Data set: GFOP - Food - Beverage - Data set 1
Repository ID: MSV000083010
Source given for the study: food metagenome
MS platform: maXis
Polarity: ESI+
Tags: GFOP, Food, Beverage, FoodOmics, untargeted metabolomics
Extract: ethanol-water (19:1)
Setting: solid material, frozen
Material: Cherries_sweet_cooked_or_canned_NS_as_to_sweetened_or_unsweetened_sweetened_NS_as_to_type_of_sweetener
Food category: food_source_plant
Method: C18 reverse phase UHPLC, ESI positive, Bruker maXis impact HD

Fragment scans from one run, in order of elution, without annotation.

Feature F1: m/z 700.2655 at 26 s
196.097, 100.0
178.086, 93.0
358.150, 27.0
197.100, 12.1
179.089, 10.8
359.154, 5.6
132.081, 4.8
340.139, 4.2
145.049, 3.1

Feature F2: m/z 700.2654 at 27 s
196.097, 100.0
178.087, 94.7
358.149, 30.2
197.101, 11.4
179.089, 10.1
359.153, 4.9
132.081, 4.7
340.140, 3.9

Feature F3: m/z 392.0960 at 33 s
164.071, 100.0
210.077, 36.5
392.095, 32.4
146.060, 23.7
230.043, 21.8
192.066, 14.9
203.052, 10.3
165.076, 7.6
147.066, 4.1
211.081, 3.2
219.020, 3.0

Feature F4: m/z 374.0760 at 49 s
163.040, 100.0
135.044, 19.7
145.024, 13.5
164.042, 8.5
255.020, 7.4
215.050, 7.1

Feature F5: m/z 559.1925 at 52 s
188.071, 100.0
205.098, 31.5
377.086, 14.1
189.074, 13.8
146.061, 9.8
163.040, 5.4
206.098, 3.5

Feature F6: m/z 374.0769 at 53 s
163.039, 100.0
145.028, 12.0
135.041, 11.8
215.053, 9.8
164.043, 8.3
117.035, 5.0
137.060, 4.6
273.028, 4.4
185.020, 4.3

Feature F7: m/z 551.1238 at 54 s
163.040, 100.0
429.072, 25.9
411.064, 24.2
145.029, 13.9
188.070, 13.4
164.043, 12.8
333.029, 6.5
135.042, 6.1
273.031, 6.1
189.074, 5.7
393.050, 5.3
165.043, 4.9
430.070, 4.8
412.057, 4.5
375.034, 4.1
237.007, 3.9
447.086, 3.9
142.996, 3.3

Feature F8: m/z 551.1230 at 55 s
163.040, 100.0
429.072, 19.6
164.043, 14.6
188.070, 13.9
411.063, 12.5
135.044, 12.2
273.028, 9.9
430.074, 8.2
393.045, 7.2
189.076, 5.8
218.997, 5.2
236.989, 4.8
367.029, 4.5
145.028, 4.3
205.102, 4.1
146.033, 4.0
365.045, 3.7
333.024, 3.5
206.097, 3.2
255.021, 3.2

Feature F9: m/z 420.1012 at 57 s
163.040, 100.0
164.042, 21.8
145.030, 17.9
273.027, 15.2
135.045, 10.1
411.060, 10.1
167.024, 6.6
329.053, 6.5
267.043, 6.4
257.050, 6.3
377.079, 5.7
117.034, 5.5
255.021, 5.5

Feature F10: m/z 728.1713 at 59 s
163.039, 100.0
377.085, 84.6
215.053, 12.0
378.090, 10.2
355.104, 9.6
164.043, 9.5
185.022, 4.3
359.076, 3.6

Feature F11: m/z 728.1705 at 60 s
163.039, 100.0
377.084, 90.4
378.087, 12.8
164.044, 12.4
215.053, 10.9
355.103, 10.8
185.021, 4.7
197.043, 3.1

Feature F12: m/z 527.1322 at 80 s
147.044, 100.0
413.079, 15.2
148.048, 11.7
119.049, 10.7
395.066, 8.6
257.029, 5.1
377.055, 4.5
414.081, 3.7
307.052, 3.1

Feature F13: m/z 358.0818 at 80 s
147.044, 100.0
119.051, 21.3
148.049, 10.1
257.033, 6.0
169.026, 5.3
239.023, 4.6
215.054, 4.4
161.012, 3.5
163.075, 3.4
143.004, 3.2

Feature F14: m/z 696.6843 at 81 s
361.090, 100.0
147.044, 74.4
362.093, 11.9
339.108, 8.1
215.053, 7.0
169.026, 5.9
148.048, 5.7
343.079, 4.6
197.044, 3.8

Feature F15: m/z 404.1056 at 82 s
147.044, 100.0
119.050, 15.3
257.033, 14.4
148.051, 8.7
143.002, 5.4
239.019, 5.3

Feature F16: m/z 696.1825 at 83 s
361.090, 100.0
147.044, 86.7
362.092, 12.8
148.048, 9.1
339.107, 8.5
215.053, 7.7
169.026, 6.8
343.079, 5.2

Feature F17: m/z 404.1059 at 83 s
147.044, 100.0
257.033, 24.4
119.049, 24.3
148.050, 14.7
395.068, 6.6
91.049, 6.5
207.015, 5.3
149.051, 5.2

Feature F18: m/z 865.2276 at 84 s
147.044, 100.0
715.154, 49.9
716.163, 16.1
717.165, 8.2
148.045, 8.1
733.172, 4.3
119.051, 3.8
697.143, 3.1

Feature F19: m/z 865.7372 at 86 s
147.044, 100.0
715.156, 41.7
716.158, 18.6
148.047, 12.2
413.079, 5.6
569.120, 5.4
717.160, 5.1
527.139, 4.7
733.173, 4.0
719.165, 3.7
697.139, 3.7
119.050, 3.4

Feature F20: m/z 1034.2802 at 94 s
147.044, 100.0
715.154, 42.3
361.091, 38.2
716.155, 18.9
527.132, 16.7
527.631, 10.9
148.047, 9.1
733.155, 5.8
528.130, 3.5
717.159, 3.2
362.091, 3.1

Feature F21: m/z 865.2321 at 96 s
147.044, 100.0
715.154, 44.1
716.159, 16.5
148.048, 12.2
717.154, 4.9
733.162, 4.9
719.160, 4.7
734.177, 3.5
569.123, 3.4
413.076, 3.2

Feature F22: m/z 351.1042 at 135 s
163.039, 100.0
145.028, 16.1
135.044, 12.9
351.104, 4.4
117.032, 3.7
131.002, 3.2

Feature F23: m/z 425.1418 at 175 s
425.143, 100.0
131.005, 6.4
149.013, 5.6
249.024, 3.0
167.025, 2.8

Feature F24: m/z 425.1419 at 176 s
425.141, 100.0
149.009, 5.0
167.025, 4.7
147.042, 3.1
201.011, 3.1
219.012, 2.9

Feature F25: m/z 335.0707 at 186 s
147.044, 100.0
287.054, 33.0
119.048, 23.8
98.976, 5.3
179.025, 4.4
149.062, 3.9
138.030, 3.7
288.058, 3.7

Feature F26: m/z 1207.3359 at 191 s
595.166, 100.0
287.055, 62.7
596.169, 30.4
288.059, 9.3
597.172, 6.1
449.109, 4.2

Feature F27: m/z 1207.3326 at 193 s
595.166, 100.0
287.055, 67.9
596.169, 30.2
288.058, 9.7
597.172, 7.4
449.108, 4.7

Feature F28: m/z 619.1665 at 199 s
311.056, 100.0
540.007, 91.9
477.990, 34.0
558.017, 32.5
475.992, 22.4
312.059, 16.9
455.990, 16.0
393.970, 16.0
415.975, 10.1
413.978, 8.5
541.005, 8.4
331.955, 7.8
619.162, 7.3
351.960, 5.8
289.944, 5.4
353.956, 5.0
457.982, 4.7
333.952, 4.2
395.966, 3.5
411.986, 3.2
291.939, 3.2
313.061, 3.2

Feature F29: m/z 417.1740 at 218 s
417.172, 100.0
415.187, 17.1
281.127, 14.0
282.140, 7.5
333.076, 5.8
110.070, 5.5
287.048, 4.7

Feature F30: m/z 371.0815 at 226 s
303.051, 100.0
359.011, 21.0
304.053, 12.0
116.989, 8.7
219.025, 8.3
340.999, 8.2
334.060, 8.1
85.029, 7.6
198.016, 5.6
237.027, 5.4

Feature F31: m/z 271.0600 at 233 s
271.060, 100.0
153.018, 12.2
131.002, 6.5
149.012, 5.2
119.051, 4.6
177.010, 4.4

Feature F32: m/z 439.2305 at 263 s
439.225, 100.0
203.054, 69.0
261.185, 42.0
135.121, 32.3
191.029, 28.3

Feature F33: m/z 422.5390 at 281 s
149.011, 100.0
131.002, 52.9
167.021, 38.6
112.992, 22.4

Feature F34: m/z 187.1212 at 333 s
149.060, 100.0
112.030, 64.6
177.007, 37.6
150.015, 32.1
145.050, 31.4
163.076, 25.0
121.033, 22.5
147.031, 20.8
156.036, 19.3
150.064, 19.0
149.016, 18.6
183.152, 17.4
185.042, 16.4
180.103, 15.4
143.995, 14.1
181.074, 14.1
127.040, 13.4

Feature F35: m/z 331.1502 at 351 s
149.060, 100.0
105.034, 22.2
150.063, 14.2
177.007, 8.6
149.012, 7.9
131.005, 7.2
205.037, 6.0
140.986, 5.7
191.023, 5.5

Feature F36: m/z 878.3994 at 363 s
308.126, 100.0
309.129, 17.5
326.137, 14.2

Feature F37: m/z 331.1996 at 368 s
149.060, 100.0
201.056, 33.5
105.034, 17.4
286.146, 14.4
149.012, 12.0
150.065, 7.4
177.009, 6.2
159.001, 5.9
202.058, 5.3
329.135, 5.3
121.070, 5.2
143.053, 5.1
135.043, 5.0

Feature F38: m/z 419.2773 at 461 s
419.278, 100.0
149.014, 7.0
293.131, 5.1

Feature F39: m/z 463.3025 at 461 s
463.303, 100.0
337.166, 6.9

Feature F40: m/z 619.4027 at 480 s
540.007, 100.0
477.990, 41.1
558.018, 33.7
475.996, 20.4
393.970, 18.9
455.985, 18.9
413.977, 13.3
415.975, 12.0
147.044, 10.5
331.954, 10.2
351.959, 8.2
541.013, 7.4
165.056, 6.0
289.947, 5.4
437.342, 5.2
457.981, 5.2
353.956, 4.4
309.950, 4.3
269.937, 4.3
395.970, 4.1
478.992, 4.0
189.163, 3.9

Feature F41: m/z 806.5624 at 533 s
184.073, 100.0
806.568, 58.3
146.981, 50.7
623.501, 48.6
747.498, 40.9
624.501, 18.4
601.518, 18.0
748.499, 17.4
185.078, 8.4
602.530, 7.8
86.097, 7.5
751.526, 4.7
625.510, 4.6
804.701, 4.0
803.709, 3.9

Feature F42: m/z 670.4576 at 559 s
670.454, 100.0
575.503, 53.7
576.505, 14.8
622.027, 14.4
263.237, 7.9
389.253, 5.4
668.414, 4.6

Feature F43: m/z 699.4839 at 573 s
699.475, 100.0
599.507, 44.7
184.073, 43.6
600.511, 30.0
601.517, 28.7
602.525, 16.6
263.237, 13.3
337.276, 10.6
185.078, 7.3
109.106, 6.8
603.539, 6.4
438.505, 6.3
123.122, 5.8
173.022, 5.2

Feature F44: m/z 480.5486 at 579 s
480.550, 100.0
85.103, 4.9
478.542, 3.9

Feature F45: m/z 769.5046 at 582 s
195.003, 100.0
769.501, 26.5
184.073, 20.9
575.501, 16.6
625.515, 9.4
597.483, 8.9
601.519, 7.1
576.508, 6.8
599.504, 4.9
239.238, 4.6
196.006, 4.5
577.515, 4.3
626.526, 4.1
337.279, 4.0
598.494, 3.3
627.537, 3.1

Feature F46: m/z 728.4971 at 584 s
728.497, 100.0
184.074, 62.6
466.539, 5.7
337.099, 5.6
505.332, 4.9
185.080, 4.8
306.279, 4.8
621.410, 3.6
563.376, 3.3
447.289, 3.0
117.090, 2.9
361.272, 2.7
362.276, 2.7
331.207, 2.7
364.266, 2.6
679.455, 2.6

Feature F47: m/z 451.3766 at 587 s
451.379, 100.0
270.316, 8.0

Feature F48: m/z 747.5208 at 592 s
184.074, 100.0
575.504, 94.2
576.506, 39.5
603.533, 28.1
604.539, 15.1
605.545, 9.5
744.553, 8.6
577.506, 8.2
337.276, 7.2
263.239, 6.2
313.274, 5.7
185.077, 5.5
745.555, 3.8
95.087, 3.7
123.115, 3.5
606.554, 3.1
109.104, 3.1

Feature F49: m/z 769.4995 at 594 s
195.003, 100.0
184.074, 43.6
769.500, 23.9
601.517, 18.9
575.504, 14.5
597.489, 9.1
629.556, 7.9
627.535, 7.9
576.511, 7.6
599.501, 6.9
185.078, 5.6
602.526, 5.3
598.479, 5.1
164.009, 4.6
196.007, 4.3
766.524, 4.3
95.086, 3.5
365.105, 3.4
337.271, 3.3
630.551, 3.2
625.516, 3.1

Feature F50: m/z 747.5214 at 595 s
184.074, 100.0
575.504, 92.4
576.506, 39.1
603.531, 28.0
604.536, 18.3
605.549, 9.6
337.275, 8.8
313.274, 8.2
577.510, 8.1
185.079, 7.9
744.554, 6.7
447.292, 6.7
263.242, 5.8
109.103, 5.5
117.092, 5.5
505.336, 5.1
389.253, 4.7
239.238, 4.5
563.376, 4.0
306.274, 3.6
621.418, 3.6
123.118, 3.6

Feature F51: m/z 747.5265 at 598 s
184.074, 100.0
575.504, 99.3
576.505, 36.7
603.534, 30.0
604.536, 13.8
577.513, 10.9
605.543, 8.3
337.271, 7.7
313.277, 7.2
389.251, 6.9
185.079, 6.5
239.234, 6.0
744.561, 4.8
117.092, 4.7
263.240, 4.1
115.076, 4.0
361.276, 3.8
447.301, 3.6
306.277, 3.4
563.383, 3.1
95.087, 3.0

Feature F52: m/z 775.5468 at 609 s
184.073, 100.0
601.520, 56.6
602.523, 31.1
175.135, 11.8
447.294, 10.4
313.267, 9.9
117.091, 8.3
505.334, 8.2
335.264, 8.0
563.377, 7.9
603.529, 7.2
772.582, 6.9
621.407, 6.8
146.985, 6.7
265.252, 6.1
233.173, 5.9
157.116, 5.7
263.236, 5.6
679.471, 5.4
491.367, 5.3
185.080, 4.9
339.292, 4.9

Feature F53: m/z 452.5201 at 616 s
452.519, 100.0
203.026, 4.3

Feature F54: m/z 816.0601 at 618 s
184.074, 100.0
816.062, 65.4
813.621, 27.5
814.549, 9.1
337.104, 7.7
673.615, 7.4
185.078, 5.1
531.369, 3.4

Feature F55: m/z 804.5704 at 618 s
184.074, 100.0
117.092, 15.9
233.174, 14.1
505.340, 14.0
563.378, 12.0
146.983, 11.7
365.105, 11.4
621.417, 11.0
447.292, 10.1
157.124, 9.3
621.485, 9.0
175.133, 8.8
660.603, 8.5
185.077, 8.5
186.124, 8.1
115.076, 7.7
680.463, 7.7
737.495, 7.6
679.464, 7.3
745.474, 7.2
795.537, 7.1
796.555, 7.0

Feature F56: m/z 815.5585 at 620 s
184.074, 100.0
815.559, 66.7
813.623, 41.6
185.074, 6.0
673.620, 5.4
337.104, 4.8
531.367, 4.5
211.095, 3.6
674.622, 3.1

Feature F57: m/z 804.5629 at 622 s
184.075, 100.0
447.296, 16.3
804.557, 15.7
117.092, 13.4
621.416, 12.6
146.980, 12.4
505.335, 11.4
679.461, 10.4
621.482, 9.7
623.498, 9.6
745.479, 9.6
563.376, 9.1
747.502, 8.3
801.541, 8.1
622.493, 8.0
203.051, 7.4
389.254, 7.4
175.139, 7.2
659.605, 7.1
186.129, 7.0
737.512, 7.0
157.123, 6.7

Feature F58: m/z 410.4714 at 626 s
410.472, 100.0
184.074, 16.6
264.266, 5.5

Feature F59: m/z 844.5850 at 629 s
844.580, 100.0
184.074, 5.9
117.091, 5.5
659.604, 5.3
389.256, 4.9
447.290, 4.8
175.133, 3.9
679.456, 3.8
795.550, 3.8
737.502, 3.4
621.417, 3.3
701.647, 3.2
563.379, 3.1
365.106, 2.7
622.425, 2.7
660.620, 2.3
233.173, 2.3
796.553, 2.3
505.333, 2.3
203.051, 2.2
115.075, 2.0
661.606, 1.9

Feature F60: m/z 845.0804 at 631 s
845.082, 100.0
843.577, 14.2
184.073, 4.9
505.336, 4.7
621.414, 4.3
447.294, 3.3
737.500, 3.1
563.377, 2.8
389.252, 2.8
679.459, 2.3
795.552, 2.2
117.091, 2.2
157.103, 2.1
365.101, 2.1
659.593, 2.0
215.147, 2.0
601.513, 1.9
175.132, 1.8
233.173, 1.7
599.507, 1.6
273.187, 1.6
186.125, 1.5

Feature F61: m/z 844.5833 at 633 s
844.580, 100.0
505.336, 5.6
563.378, 4.8
389.252, 4.2
184.070, 3.9
701.649, 3.4
680.468, 3.0
679.466, 3.0
795.549, 3.0
365.108, 2.9
175.137, 2.8
659.592, 2.6
117.089, 2.6
447.295, 2.4
203.055, 2.3
215.151, 2.3
337.106, 2.3
622.440, 2.3
186.123, 2.2
255.157, 2.2
564.375, 2.0
115.074, 1.8

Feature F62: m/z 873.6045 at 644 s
873.601, 100.0
365.107, 5.9
186.124, 4.4
389.248, 3.9
117.092, 3.6
621.427, 3.4
563.381, 3.0
679.461, 2.9
331.214, 2.8
175.132, 2.5
795.545, 2.5
505.332, 2.5
506.339, 2.4
853.589, 2.4
680.462, 2.3
99.083, 2.3
337.275, 2.1
737.502, 2.1
597.494, 1.9
203.048, 1.9
184.073, 1.8
233.174, 1.7

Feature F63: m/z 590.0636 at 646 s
590.063, 100.0
587.548, 14.8
365.106, 11.1
588.544, 7.8
310.312, 7.2
